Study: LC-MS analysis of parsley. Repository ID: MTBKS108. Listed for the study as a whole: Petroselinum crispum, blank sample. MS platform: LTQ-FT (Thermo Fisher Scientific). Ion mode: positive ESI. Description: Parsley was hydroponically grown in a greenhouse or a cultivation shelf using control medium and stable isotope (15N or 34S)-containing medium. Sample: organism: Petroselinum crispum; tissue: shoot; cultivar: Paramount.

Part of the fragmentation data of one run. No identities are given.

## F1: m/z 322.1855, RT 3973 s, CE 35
98.9240 (0.08)
111.0564 (0.18)
139.9423 (0.07)
232.0435 (0.14)
234.0739 (0.09)
276.1344 (0.20)
294.7132 (0.22)
301.9767 (0.07)
304.2385 (1.00)
305.0452 (0.27)

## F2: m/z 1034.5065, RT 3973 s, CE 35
754.3549 (0.05)
770.1880 (0.03)
783.8019 (0.04)
872.3221 (0.04)
889.6127 (0.02)
915.1478 (0.03)
993.1316 (0.02)
1000.3583 (0.41)
1008.8269 (0.03)
1018.2610 (1.00)

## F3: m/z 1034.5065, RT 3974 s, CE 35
689.4676 (0.18)
743.3735 (0.31)
835.8472 (0.15)
854.2876 (0.12)
872.0162 (0.31)
872.7284 (0.22)
905.1879 (0.17)
990.7529 (0.14)
998.1799 (1.00)
1016.1819 (0.87)

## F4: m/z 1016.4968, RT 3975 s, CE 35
308.0207 (0.48)
530.2860 (0.15)
708.4825 (0.11)
726.2212 (0.18)
837.2296 (0.45)
854.2952 (0.23)
855.3561 (1.00)
888.3612 (0.20)
981.3918 (0.16)
999.3684 (0.39)

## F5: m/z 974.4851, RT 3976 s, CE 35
665.5134 (0.17)
666.4797 (0.43)
683.3954 (0.04)
684.4532 (0.11)
795.2734 (0.14)
812.4559 (0.18)
813.3290 (1.00)
828.3345 (0.13)
846.4616 (0.09)
957.3535 (0.05)

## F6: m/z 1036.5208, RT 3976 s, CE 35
838.3431 (0.05)
871.2162 (0.03)
932.2811 (0.08)
982.3499 (0.02)
1000.2679 (0.67)
1018.1536 (1.00)

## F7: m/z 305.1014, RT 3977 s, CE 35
202.9975 (1.00)

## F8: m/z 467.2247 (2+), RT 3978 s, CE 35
325.7661 (0.31)
379.1028 (0.20)
386.1590 (0.98)
407.3634 (0.20)
409.2523 (0.43)
421.1834 (0.30)
443.4149 (0.25)
449.2246 (1.00)
450.3632 (0.24)
771.3171 (0.58)

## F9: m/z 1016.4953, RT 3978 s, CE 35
308.0045 (0.26)
309.1432 (0.14)
461.4916 (0.11)
838.4006 (0.34)
855.3352 (0.18)
856.4048 (1.00)
888.8511 (0.17)
889.5374 (0.12)
982.5396 (0.13)
1000.3613 (0.31)

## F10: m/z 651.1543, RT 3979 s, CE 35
271.0513 (1.00)
433.0455 (0.04)
475.1974 (0.03)
519.1871 (0.57)
565.1089 (0.05)

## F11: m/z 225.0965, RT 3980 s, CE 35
104.9433 (0.11)
165.2158 (0.10)
167.0859 (0.07)
179.1252 (0.12)
182.8795 (0.10)
183.9915 (0.40)
189.1142 (0.16)
206.9892 (1.00)
208.0202 (0.17)
208.9314 (0.32)

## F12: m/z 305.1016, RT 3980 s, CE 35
202.9821 (1.00)
286.9227 (0.03)

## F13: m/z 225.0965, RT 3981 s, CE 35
147.0655 (0.08)
165.0982 (0.14)
179.1259 (0.13)
183.0603 (0.21)
183.9641 (0.29)
189.1138 (0.18)
197.1569 (0.14)
207.0234 (1.00)
208.0325 (0.19)
208.9718 (0.37)

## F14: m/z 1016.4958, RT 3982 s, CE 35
308.1701 (0.29)
309.1990 (0.26)
310.1585 (0.19)
727.2704 (0.17)
838.2262 (0.43)
855.6431 (0.48)
856.3030 (1.00)
889.2374 (0.65)
982.4188 (0.16)
1000.1470 (0.53)

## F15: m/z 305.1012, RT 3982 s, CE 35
203.0252 (1.00)
287.1206 (0.02)

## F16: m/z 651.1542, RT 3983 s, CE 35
271.1065 (1.00)
403.1711 (0.02)
433.1954 (0.05)
475.1939 (0.04)
519.0324 (0.62)
565.0828 (0.06)

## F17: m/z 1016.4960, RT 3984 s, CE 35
308.0693 (0.35)
309.2734 (0.13)
310.1247 (0.16)
463.5527 (0.10)
727.3079 (0.14)
838.1694 (0.34)
855.5474 (0.31)
856.2532 (1.00)
889.1830 (0.28)
1000.3688 (0.54)

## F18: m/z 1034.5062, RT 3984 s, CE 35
817.3781 (0.06)
836.0040 (0.04)
836.7072 (0.07)
872.3351 (0.11)
944.0226 (0.08)
980.3230 (0.13)
989.7988 (0.07)
990.8347 (0.05)
998.3177 (0.54)
1016.3932 (1.00)

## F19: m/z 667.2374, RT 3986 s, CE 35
199.1718 (0.15)
287.1022 (0.60)
322.9950 (0.25)
453.4274 (0.19)
504.9233 (1.00)
535.1240 (0.60)
611.6722 (0.35)
648.6536 (0.20)
649.4553 (0.27)
657.8112 (0.18)

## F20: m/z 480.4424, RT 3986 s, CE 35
154.1376 (0.14)
193.1886 (0.14)
423.0639 (0.40)
425.0114 (0.16)
437.0863 (0.15)
445.4338 (0.15)
448.3901 (0.21)
450.2123 (0.39)
462.2851 (1.00)
463.2157 (0.51)

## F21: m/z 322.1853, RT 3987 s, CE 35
110.9671 (0.25)
167.1664 (0.15)
193.1454 (0.19)
275.9067 (0.28)
281.1479 (0.15)
284.8259 (0.15)
303.3672 (0.26)
304.1540 (1.00)
304.9712 (0.39)
308.2662 (0.21)

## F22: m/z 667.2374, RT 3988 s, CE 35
287.1810 (1.00)
341.2194 (0.23)
381.2658 (0.27)
505.1715 (0.93)
535.1320 (0.57)
548.5358 (0.23)
609.4023 (0.43)
622.9818 (0.22)
643.9025 (0.38)
649.5137 (0.59)

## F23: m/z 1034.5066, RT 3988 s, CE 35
326.9986 (0.19)
478.0969 (0.10)
641.0123 (0.11)
712.4053 (0.15)
728.5443 (0.15)
872.3696 (0.21)
981.5293 (0.15)
999.1626 (0.41)
1010.5349 (0.17)
1017.3656 (1.00)

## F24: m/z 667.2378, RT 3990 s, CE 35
287.0853 (0.67)
303.1624 (0.26)
455.1294 (0.30)
481.0854 (0.27)
505.1552 (1.00)
535.0984 (0.88)
582.5107 (0.25)
609.2610 (0.33)
648.5543 (0.30)
649.2215 (0.54)

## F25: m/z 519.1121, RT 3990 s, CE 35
271.0294 (1.00)
433.0681 (0.23)
475.1737 (0.04)
501.1086 (0.04)

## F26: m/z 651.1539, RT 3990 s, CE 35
271.0180 (1.00)
272.0884 (0.85)
403.1562 (0.04)
404.1476 (0.04)
433.9951 (0.04)
476.3060 (0.03)
519.2237 (0.28)
520.2026 (0.74)
565.5117 (0.04)
566.1833 (0.09)

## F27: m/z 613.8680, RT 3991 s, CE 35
353.3627 (0.56)
495.3544 (0.44)
497.2354 (0.42)
553.3268 (1.00)
567.2862 (0.43)
569.2332 (0.38)
577.8746 (0.33)
586.3322 (0.39)
595.3181 (0.82)
596.2761 (0.42)

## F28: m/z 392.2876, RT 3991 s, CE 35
149.0028 (1.00)
150.0306 (0.65)
166.8580 (0.09)
167.9586 (0.09)
260.1688 (0.15)
278.8628 (0.18)
279.6948 (0.27)
357.1970 (0.14)
374.2702 (0.51)
375.2878 (0.20)

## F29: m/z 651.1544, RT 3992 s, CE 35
271.0452 (1.00)
272.0644 (0.98)
432.9373 (0.05)
434.0067 (0.06)
476.1866 (0.06)
519.0613 (0.26)
520.1769 (0.99)
566.1877 (0.09)
633.6487 (0.02)
634.3151 (0.06)

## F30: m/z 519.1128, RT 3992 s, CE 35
270.9900 (1.00)
433.1188 (0.22)
475.1714 (0.03)
501.2283 (0.04)

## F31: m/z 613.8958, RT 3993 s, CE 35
278.1794 (0.39)
393.7638 (0.32)
425.0847 (0.34)
450.4962 (0.29)
553.3857 (0.69)
569.2145 (0.75)
570.4485 (0.48)
595.2444 (1.00)
596.3724 (0.71)
597.3381 (0.45)

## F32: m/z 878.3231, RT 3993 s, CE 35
265.9634 (1.00)
272.0476 (0.49)
716.6154 (0.48)
736.7477 (0.55)
744.1535 (0.48)
747.9894 (0.80)
749.1293 (0.77)
837.9135 (0.62)
840.0583 (0.96)
854.5615 (0.50)

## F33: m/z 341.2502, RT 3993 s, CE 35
109.0818 (0.02)
120.8786 (0.03)
135.0485 (0.04)
231.1587 (0.02)
305.2817 (0.05)
312.9870 (0.02)
323.2176 (1.00)

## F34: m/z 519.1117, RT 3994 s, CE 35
271.0565 (1.00)
433.1285 (0.22)
475.2199 (0.05)
501.2185 (0.04)

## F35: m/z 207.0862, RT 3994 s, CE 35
89.0307 (0.20)
111.0436 (0.10)
128.9185 (0.28)
133.0436 (0.46)
144.9981 (0.29)
146.9530 (0.22)
150.9456 (0.90)
176.0418 (0.19)
178.9736 (0.12)
188.9743 (1.00)

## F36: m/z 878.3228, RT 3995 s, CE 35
299.2420 (0.12)
328.2960 (0.28)
406.1844 (0.19)
519.0924 (0.27)
634.1245 (0.39)
716.7177 (0.27)
756.0964 (0.39)
860.0462 (1.00)
860.7734 (0.24)

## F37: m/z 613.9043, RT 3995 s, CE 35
311.3782 (0.31)
455.5067 (0.53)
539.0900 (0.37)
553.3541 (0.98)
569.2615 (0.34)
576.0425 (0.41)
584.9241 (0.46)
595.3688 (1.00)
596.3194 (0.92)
605.2717 (0.33)

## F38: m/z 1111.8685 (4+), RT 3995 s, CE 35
511.6750 (0.20)
639.4042 (0.19)
691.3544 (0.39)
705.0571 (0.32)
859.4863 (0.16)
988.4861 (0.11)
1094.9261 (0.11)
1316.7949 (0.12)
1518.4054 (1.00)
1574.8813 (0.22)

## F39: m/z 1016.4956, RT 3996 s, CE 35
308.1062 (0.58)
529.4159 (0.08)
707.3733 (0.08)
725.3442 (0.19)
818.3628 (0.10)
836.3899 (0.26)
854.1932 (1.00)
887.2954 (0.19)
980.3860 (0.10)
998.3455 (0.34)

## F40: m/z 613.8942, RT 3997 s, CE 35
295.3325 (0.30)
327.3586 (0.50)
335.0656 (0.40)
353.2610 (0.55)
365.4396 (0.35)
568.2675 (0.66)
569.3639 (0.61)
577.5810 (1.00)
595.1476 (0.79)
596.2750 (0.60)

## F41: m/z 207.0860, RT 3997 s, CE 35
88.9934 (0.21)
110.9006 (0.11)
128.9724 (0.24)
133.0426 (0.51)
145.0580 (0.31)
146.8858 (0.28)
151.0781 (1.00)
176.0727 (0.13)
179.0914 (0.07)
188.9673 (0.96)

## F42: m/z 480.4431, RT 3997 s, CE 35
175.1091 (0.31)
303.8027 (0.19)
414.3415 (0.18)
421.0363 (0.30)
423.2442 (0.44)
444.5295 (0.85)
446.3004 (0.35)
457.1205 (0.61)
462.1894 (1.00)
463.3852 (0.42)

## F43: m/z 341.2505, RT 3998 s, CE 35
109.0452 (0.02)
121.0426 (0.03)
134.9674 (0.04)
147.0880 (0.02)
161.1222 (0.02)
247.2772 (0.04)
283.1379 (0.03)
295.2841 (0.03)
305.2207 (0.04)
323.2018 (1.00)

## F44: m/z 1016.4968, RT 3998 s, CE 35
308.1759 (0.47)
529.4142 (0.11)
689.3806 (0.09)
707.5018 (0.11)
725.3982 (0.20)
836.3269 (0.34)
853.6838 (0.10)
854.3578 (1.00)
887.3203 (0.27)
998.4293 (0.36)

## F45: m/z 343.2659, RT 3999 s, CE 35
307.2476 (0.03)
325.2247 (1.00)

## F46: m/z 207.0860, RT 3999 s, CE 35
89.0247 (0.18)
110.9671 (0.12)
128.8748 (0.31)
133.0242 (0.47)
145.0045 (0.30)
146.8739 (0.22)
150.9925 (0.83)
176.1140 (0.14)
179.0950 (0.09)
188.9446 (1.00)

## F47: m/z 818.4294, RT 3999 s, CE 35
287.2454 (0.06)
570.2762 (0.05)
627.2792 (0.07)
638.2180 (0.13)
656.2454 (0.11)
661.2969 (0.06)
694.6193 (0.06)
695.2517 (0.06)
790.4523 (0.07)
800.1424 (1.00)

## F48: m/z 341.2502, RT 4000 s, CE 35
120.9899 (0.04)
135.0045 (0.03)
147.0574 (0.02)
149.0332 (0.03)
217.1332 (0.02)
247.2553 (0.04)
283.1545 (0.04)
305.3513 (0.04)
323.2551 (1.00)

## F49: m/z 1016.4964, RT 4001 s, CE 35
308.0641 (0.52)
461.4637 (0.08)
529.4778 (0.08)
725.3318 (0.11)
818.4381 (0.08)
836.3278 (0.30)
854.2510 (1.00)
887.3361 (0.29)
980.3167 (0.08)
998.2665 (0.29)

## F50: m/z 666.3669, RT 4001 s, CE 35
325.1584 (0.40)
340.4176 (0.51)
422.7030 (0.38)
440.3316 (0.48)
588.7189 (0.38)
599.9325 (0.35)
622.1412 (0.33)
636.0202 (0.53)
648.1282 (1.00)
649.2601 (0.54)

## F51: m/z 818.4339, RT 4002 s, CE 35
428.0640 (0.06)
537.6432 (0.05)
573.9852 (0.08)
640.7772 (0.07)
656.3912 (0.06)
715.7747 (0.04)
765.7401 (0.05)
782.3890 (0.05)
785.9510 (0.13)
800.2165 (1.00)

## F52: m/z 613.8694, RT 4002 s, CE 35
271.2271 (0.48)
306.1567 (0.32)
411.3426 (0.46)
539.4301 (0.35)
553.4118 (0.65)
554.3595 (0.34)
568.6232 (0.57)
590.9250 (0.53)
595.3658 (1.00)
596.0799 (0.33)

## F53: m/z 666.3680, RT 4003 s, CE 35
215.1596 (0.19)
369.2896 (0.22)
439.2223 (0.33)
443.3640 (0.17)
486.4422 (0.25)
612.8929 (0.13)
619.4977 (0.14)
631.1909 (0.14)
648.3962 (1.00)
649.2039 (0.33)

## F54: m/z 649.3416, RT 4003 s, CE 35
271.1543 (0.58)
329.3653 (0.41)
383.3899 (0.22)
417.2084 (0.23)
425.2575 (0.31)
435.1433 (0.24)
447.2957 (0.29)
475.3076 (0.43)
566.7757 (0.35)
631.0843 (1.00)

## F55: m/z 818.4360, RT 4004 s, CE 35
517.5159 (0.05)
569.2604 (0.03)
614.2527 (0.06)
625.7621 (0.05)
629.4521 (0.10)
642.1391 (0.03)
656.3335 (0.06)
661.1506 (0.03)
764.4344 (0.08)
800.2546 (1.00)

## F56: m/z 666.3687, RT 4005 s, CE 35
325.1487 (0.59)
484.0695 (0.33)
486.2798 (0.24)
567.2421 (0.28)
587.5790 (0.20)
602.1974 (0.18)
620.1395 (0.21)
624.7006 (0.26)
634.4737 (0.18)
648.2570 (1.00)

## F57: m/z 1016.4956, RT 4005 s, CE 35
308.1073 (0.36)
309.1839 (0.16)
462.3995 (0.09)
725.2772 (0.15)
726.2220 (0.29)
837.0524 (0.22)
837.7032 (0.13)
854.1946 (0.30)
855.3440 (1.00)
999.3433 (0.59)

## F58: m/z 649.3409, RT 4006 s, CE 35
271.1570 (1.00)
415.1517 (0.16)
536.2362 (0.18)
557.4927 (0.17)
593.2646 (0.20)
603.4326 (0.43)
613.0645 (0.20)
616.3253 (0.15)
617.1059 (0.21)
631.2092 (0.45)

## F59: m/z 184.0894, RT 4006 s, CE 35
100.0585 (0.03)
124.0843 (0.05)
129.9832 (0.05)
138.0096 (0.10)
139.9431 (0.05)
142.0098 (0.05)
143.0444 (0.12)
148.0196 (0.57)
156.0298 (0.04)
165.9885 (1.00)

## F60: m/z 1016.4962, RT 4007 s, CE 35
308.1900 (0.86)
708.3526 (0.18)
726.1104 (0.18)
837.5173 (0.29)
854.3689 (0.39)
855.3701 (1.00)
888.3411 (0.40)
942.5001 (0.13)
981.4285 (0.22)
999.1746 (0.47)

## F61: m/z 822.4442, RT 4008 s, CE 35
445.4791 (0.11)
463.3837 (0.22)
589.1932 (0.17)
599.9498 (0.09)
607.3578 (1.00)
645.7232 (0.06)
663.7133 (0.13)
786.9232 (0.08)
788.7706 (0.08)
804.1976 (0.25)

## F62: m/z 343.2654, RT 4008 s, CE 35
307.2272 (0.04)
325.2067 (1.00)

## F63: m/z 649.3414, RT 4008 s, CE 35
271.0898 (1.00)
431.4604 (0.21)
449.3165 (0.18)
475.2370 (0.37)
547.3862 (0.16)
557.3182 (0.18)
591.3908 (0.30)
603.5323 (0.21)
630.9796 (0.74)
631.7797 (0.16)

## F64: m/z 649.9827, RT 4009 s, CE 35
271.0856 (0.40)
443.2476 (0.54)
485.4172 (0.22)
486.4330 (0.22)
494.7258 (0.30)
529.5242 (0.26)
533.4103 (0.44)
575.3427 (0.40)
631.2912 (1.00)
632.4063 (0.41)

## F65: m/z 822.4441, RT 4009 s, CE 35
395.3359 (0.05)
445.2858 (0.08)
463.3864 (0.29)
607.2148 (1.00)
618.8957 (0.06)
688.1275 (0.07)
706.3739 (0.09)
751.4505 (0.11)
768.8312 (0.14)
804.5043 (0.13)

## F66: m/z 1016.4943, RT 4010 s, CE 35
308.0580 (0.48)
309.1647 (0.24)
462.5658 (0.13)
726.4484 (0.25)
819.2178 (0.13)
837.1967 (0.18)
854.2518 (0.13)
855.2295 (1.00)
888.2792 (0.16)
999.3481 (0.52)

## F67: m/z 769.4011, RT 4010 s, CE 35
303.2821 (0.18)
393.3787 (0.15)
463.2772 (0.35)
468.8462 (0.18)
481.1952 (0.13)
571.4097 (0.15)
607.1820 (0.30)
664.5424 (0.11)
689.3310 (0.13)
751.2839 (1.00)

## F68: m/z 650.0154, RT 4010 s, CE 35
271.0255 (0.97)
272.0844 (0.69)
336.1797 (0.57)
373.1689 (0.43)
419.2646 (0.38)
486.5144 (0.52)
614.2803 (0.38)
616.3999 (0.43)
631.2972 (0.98)
632.3793 (1.00)

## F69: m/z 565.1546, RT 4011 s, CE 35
271.0192 (1.00)
403.1220 (0.04)
433.0223 (0.46)

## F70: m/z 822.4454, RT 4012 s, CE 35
463.3488 (0.28)
529.2228 (0.06)
607.2453 (1.00)
751.3914 (0.10)
765.4014 (0.07)
769.0367 (0.15)
778.4228 (0.09)
779.4523 (0.06)
786.2897 (0.05)
804.0319 (0.06)

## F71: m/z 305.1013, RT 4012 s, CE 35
202.9698 (1.00)
287.1321 (0.02)

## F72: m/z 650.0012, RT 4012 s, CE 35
241.1620 (0.27)
271.1706 (0.31)
350.3310 (0.29)
558.5247 (0.57)
568.9669 (0.23)
575.3433 (0.54)
615.5109 (0.22)
618.4077 (0.20)
631.2542 (1.00)
632.4474 (0.49)

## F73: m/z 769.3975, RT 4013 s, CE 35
479.3768 (0.19)
481.4891 (0.23)
553.3297 (0.27)
607.4354 (0.38)
677.1908 (0.40)
697.3707 (0.27)
701.5126 (0.19)
709.3507 (0.29)
751.1361 (1.00)
751.8746 (0.52)

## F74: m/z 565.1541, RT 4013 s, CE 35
271.0503 (1.00)
403.1842 (0.02)
433.1312 (0.40)
547.3005 (0.03)

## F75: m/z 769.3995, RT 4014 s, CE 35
302.1478 (0.23)
461.5261 (0.16)
585.4075 (0.16)
607.4258 (0.73)
681.1486 (0.23)
695.0699 (0.22)
719.0153 (0.26)
733.2785 (0.65)
750.7141 (0.17)
751.4855 (1.00)

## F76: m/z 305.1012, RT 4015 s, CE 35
202.9920 (1.00)

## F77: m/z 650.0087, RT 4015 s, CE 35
270.9283 (0.52)
272.0229 (0.26)
475.1613 (0.19)
496.2116 (0.16)
575.5284 (0.23)
589.5318 (0.15)
606.4342 (0.22)
613.3717 (0.26)
617.3943 (0.28)
631.6240 (1.00)

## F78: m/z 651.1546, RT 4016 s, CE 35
271.1179 (1.00)
403.1244 (0.03)
433.1344 (0.05)
475.1732 (0.03)
519.0966 (0.64)
565.1874 (0.06)

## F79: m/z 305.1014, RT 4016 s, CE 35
202.9865 (1.00)
287.2258 (0.02)

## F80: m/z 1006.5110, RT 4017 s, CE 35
312.1069 (0.06)
735.7714 (0.08)
826.0378 (0.04)
844.2747 (0.05)
888.0403 (0.05)
944.2542 (0.07)
970.1050 (0.16)
988.0975 (1.00)
988.7604 (0.20)
994.5088 (0.09)

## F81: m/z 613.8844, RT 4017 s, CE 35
325.1413 (0.25)
363.3736 (0.20)
391.2903 (0.17)
441.4001 (0.28)
443.1583 (0.18)
543.7361 (0.23)
553.6470 (0.21)
569.2791 (0.38)
595.3300 (1.00)
596.4245 (0.51)

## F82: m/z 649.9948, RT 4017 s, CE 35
271.2146 (0.94)
441.3098 (0.26)
470.4393 (0.28)
555.4628 (0.31)
587.2189 (0.33)
598.6906 (0.34)
605.7252 (0.38)
617.5522 (0.36)
631.4516 (1.00)
633.3044 (0.39)

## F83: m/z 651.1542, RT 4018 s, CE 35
271.0197 (1.00)
403.2859 (0.03)
433.0073 (0.05)
475.1130 (0.04)
519.0908 (0.67)
565.1320 (0.06)

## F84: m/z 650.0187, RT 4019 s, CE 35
271.1650 (1.00)
445.1575 (0.15)
539.5411 (0.16)
575.1274 (0.17)
600.7747 (0.17)
615.1554 (0.26)
616.4540 (0.32)
617.3458 (0.22)
631.1750 (0.91)
632.1340 (0.46)

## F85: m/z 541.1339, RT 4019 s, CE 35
211.1315 (0.37)
229.0849 (0.25)
231.0659 (0.79)
255.0276 (1.00)
273.1677 (0.47)
341.1793 (0.25)
358.9805 (0.24)
377.2517 (0.87)
522.3326 (0.53)
523.2128 (0.32)

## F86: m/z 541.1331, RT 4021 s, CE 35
164.9905 (0.19)
211.1660 (0.17)
212.9720 (0.15)
229.1076 (0.43)
231.1025 (0.67)
255.1599 (1.00)
273.1162 (0.43)
377.1625 (0.84)
522.5862 (0.12)
523.2852 (0.22)

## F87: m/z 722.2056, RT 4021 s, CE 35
377.1786 (0.13)
435.3605 (0.08)
464.7631 (0.08)
537.5959 (0.11)
541.0948 (1.00)
633.5954 (0.18)
659.4302 (0.08)
677.5273 (0.12)
703.5233 (0.14)
704.4775 (0.35)

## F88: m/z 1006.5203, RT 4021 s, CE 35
707.9997 (0.03)
715.1978 (0.10)
753.6336 (0.04)
826.1353 (0.07)
829.0812 (0.03)
842.0818 (0.04)
844.3378 (0.11)
962.8975 (0.03)
979.6023 (0.10)
988.2661 (1.00)

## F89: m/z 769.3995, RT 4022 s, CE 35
253.1971 (0.18)
269.1092 (0.08)
463.7505 (0.12)
475.0771 (0.08)
515.0035 (0.14)
606.6230 (0.12)
608.4083 (0.40)
726.5875 (0.09)
734.3661 (0.42)
752.2261 (1.00)

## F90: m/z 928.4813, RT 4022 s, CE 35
645.3965 (0.06)
677.3657 (0.14)
731.4401 (0.02)
748.2577 (0.09)
766.3422 (1.00)
790.4432 (0.03)
808.4039 (0.02)
874.4996 (0.04)
892.4175 (0.05)
910.3976 (0.02)

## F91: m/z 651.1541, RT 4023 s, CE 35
271.0491 (0.99)
272.0659 (0.90)
404.2258 (0.06)
434.0765 (0.03)
502.1987 (0.03)
519.0876 (0.30)
520.1806 (1.00)
565.3144 (0.04)
566.2685 (0.06)
634.1888 (0.04)

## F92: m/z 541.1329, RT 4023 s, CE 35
186.9796 (0.22)
211.0984 (0.20)
212.9081 (0.14)
229.1033 (0.42)
230.8930 (0.46)
255.1495 (1.00)
273.1805 (0.25)
359.0677 (0.24)
377.1321 (0.70)
523.0244 (0.13)

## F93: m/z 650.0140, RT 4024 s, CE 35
271.1476 (0.81)
361.2109 (0.42)
376.9811 (0.31)
423.3348 (0.39)
477.4585 (0.35)
557.4130 (0.66)
604.1862 (0.44)
616.4768 (0.94)
631.2530 (0.49)
632.1731 (1.00)

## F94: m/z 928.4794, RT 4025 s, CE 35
645.4153 (0.06)
677.3480 (0.10)
748.3937 (0.08)
766.3962 (1.00)
808.5008 (0.02)
874.3568 (0.05)
892.4814 (0.07)

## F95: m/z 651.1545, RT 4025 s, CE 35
271.0757 (1.00)
272.1078 (0.90)
404.3469 (0.04)
434.0393 (0.07)
475.7139 (0.04)
476.3641 (0.04)
519.1456 (0.32)
520.1592 (0.83)
565.6763 (0.04)
607.9311 (0.04)

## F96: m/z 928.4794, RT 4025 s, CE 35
646.4249 (0.11)
678.3640 (0.15)
748.3156 (0.03)
749.3907 (0.10)
766.8188 (0.62)
767.4438 (1.00)
791.6150 (0.05)
809.4385 (0.04)
875.4771 (0.08)
893.4243 (0.09)

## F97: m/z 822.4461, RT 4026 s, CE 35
463.9217 (0.36)
607.5709 (0.19)
608.3600 (1.00)
627.2214 (0.06)
651.0201 (0.07)
661.3386 (0.10)
709.4012 (0.07)
769.2830 (0.11)
770.1327 (0.23)
805.4174 (0.09)

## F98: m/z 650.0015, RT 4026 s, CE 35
271.1079 (0.44)
488.1562 (0.25)
562.4676 (0.27)
584.1796 (0.21)
589.2598 (0.33)
600.1705 (0.24)
616.4731 (0.43)
617.3657 (0.61)
631.2524 (1.00)
632.2023 (0.54)

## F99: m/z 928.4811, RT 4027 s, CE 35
645.3794 (0.07)
677.4479 (0.13)
731.4655 (0.02)
748.3383 (0.08)
766.3134 (1.00)
790.4556 (0.03)
874.4608 (0.05)
892.4093 (0.04)
910.3830 (0.02)

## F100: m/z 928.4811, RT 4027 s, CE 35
645.5991 (0.03)
646.4235 (0.07)
677.4099 (0.04)
678.4340 (0.10)
749.3043 (0.07)
766.5494 (0.27)
767.3351 (1.00)
875.4560 (0.05)
893.5555 (0.06)
911.4139 (0.03)

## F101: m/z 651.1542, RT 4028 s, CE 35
271.0390 (1.00)
272.1187 (0.97)
404.2496 (0.02)
433.3417 (0.05)
434.1498 (0.05)
476.2684 (0.05)
519.2022 (0.32)
520.1539 (0.99)
566.0150 (0.08)
634.2225 (0.04)

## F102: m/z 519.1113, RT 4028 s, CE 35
271.0576 (1.00)
433.0301 (0.22)
475.2079 (0.03)
501.1232 (0.04)

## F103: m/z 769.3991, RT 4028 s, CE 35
276.0734 (0.18)
365.7372 (0.22)
462.9693 (0.18)
532.3199 (0.21)
584.4915 (0.45)
594.0150 (0.30)
604.4375 (0.38)
608.2624 (0.62)
674.2274 (0.20)
752.3118 (1.00)

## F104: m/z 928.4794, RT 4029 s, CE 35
646.4019 (0.09)
678.4068 (0.11)
749.3237 (0.06)
766.4713 (0.23)
767.4141 (1.00)
791.4478 (0.03)
857.3403 (0.03)
875.4645 (0.07)
893.5953 (0.06)
911.4235 (0.03)

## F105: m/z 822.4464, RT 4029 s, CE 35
446.2117 (0.22)
477.3168 (0.13)
531.3289 (0.14)
607.1035 (0.22)
608.3356 (1.00)
661.5298 (0.11)
752.5792 (0.20)
769.2521 (0.12)
787.9443 (0.12)
805.0867 (0.24)

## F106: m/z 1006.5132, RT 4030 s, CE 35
308.1944 (0.03)
550.2001 (0.04)
682.6193 (0.03)
727.1215 (0.03)
750.8826 (0.05)
774.4231 (0.03)
830.4861 (0.04)
843.8555 (0.13)
844.5438 (0.03)
988.2832 (1.00)

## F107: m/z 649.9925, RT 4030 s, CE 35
271.0322 (0.74)
508.9080 (0.40)
517.2953 (0.40)
549.3591 (0.51)
555.3071 (0.33)
603.4803 (0.55)
605.2044 (0.46)
607.2015 (0.32)
617.6400 (0.55)
631.8771 (1.00)

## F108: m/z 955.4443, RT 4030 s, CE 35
672.2795 (0.06)
704.4653 (0.05)
775.2723 (0.14)
793.3034 (1.00)
919.4632 (0.05)
937.2234 (0.04)

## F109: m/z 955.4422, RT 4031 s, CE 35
672.5775 (0.04)
704.2537 (0.05)
775.4335 (0.11)
793.2704 (1.00)
835.2173 (0.03)
901.3671 (0.05)
919.3632 (0.06)
937.1276 (0.02)

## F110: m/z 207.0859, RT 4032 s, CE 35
88.9647 (0.19)
110.9592 (0.08)
128.8387 (0.27)
133.0565 (0.43)
145.0158 (0.24)
146.9445 (0.23)
151.0968 (0.97)
175.9464 (0.15)
177.0650 (0.08)
188.9962 (1.00)

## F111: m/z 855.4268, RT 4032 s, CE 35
572.3891 (0.06)
604.4313 (0.13)
658.5283 (0.02)
675.4123 (0.06)
693.3220 (1.00)
801.4197 (0.03)
819.3391 (0.06)
837.4978 (0.03)

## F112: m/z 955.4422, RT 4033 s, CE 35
673.3992 (0.06)
705.6389 (0.04)
775.6073 (0.03)
776.3893 (0.10)
793.4565 (0.20)
794.2800 (1.00)
836.3075 (0.04)
902.3135 (0.04)
920.4013 (0.07)
938.3093 (0.03)

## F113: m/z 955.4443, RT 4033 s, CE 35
672.4167 (0.05)
704.4369 (0.04)
775.4275 (0.11)
793.2631 (1.00)
835.3144 (0.04)
901.3108 (0.03)
919.4507 (0.04)
937.4459 (0.02)

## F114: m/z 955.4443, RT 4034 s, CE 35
673.3597 (0.07)
704.3803 (0.02)
705.5441 (0.04)
776.3102 (0.10)
793.4007 (0.23)
794.3842 (1.00)
902.3870 (0.03)
920.4433 (0.05)
938.3475 (0.03)

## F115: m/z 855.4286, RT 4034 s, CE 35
572.4196 (0.04)
604.4089 (0.12)
675.3244 (0.08)
693.3173 (1.00)
735.3608 (0.03)
801.2730 (0.04)
819.4009 (0.04)
837.2202 (0.03)

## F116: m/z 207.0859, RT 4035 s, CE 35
68.9261 (0.09)
89.0229 (0.16)
128.9345 (0.35)
133.0094 (0.43)
145.0270 (0.28)
146.8531 (0.28)
151.0570 (0.84)
176.1407 (0.14)
177.1329 (0.10)
188.9489 (1.00)

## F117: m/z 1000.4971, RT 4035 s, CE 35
513.4164 (0.04)
691.6021 (0.04)
709.3569 (0.59)
763.4800 (0.07)
820.4688 (0.21)
838.3108 (1.00)
853.4376 (0.03)
871.1942 (0.38)
925.5714 (0.04)
982.3757 (0.19)

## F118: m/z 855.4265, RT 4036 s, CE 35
572.3373 (0.04)
604.4909 (0.14)
675.3922 (0.08)
693.3226 (1.00)
735.3652 (0.02)
801.3953 (0.04)
819.5566 (0.05)
837.4520 (0.02)
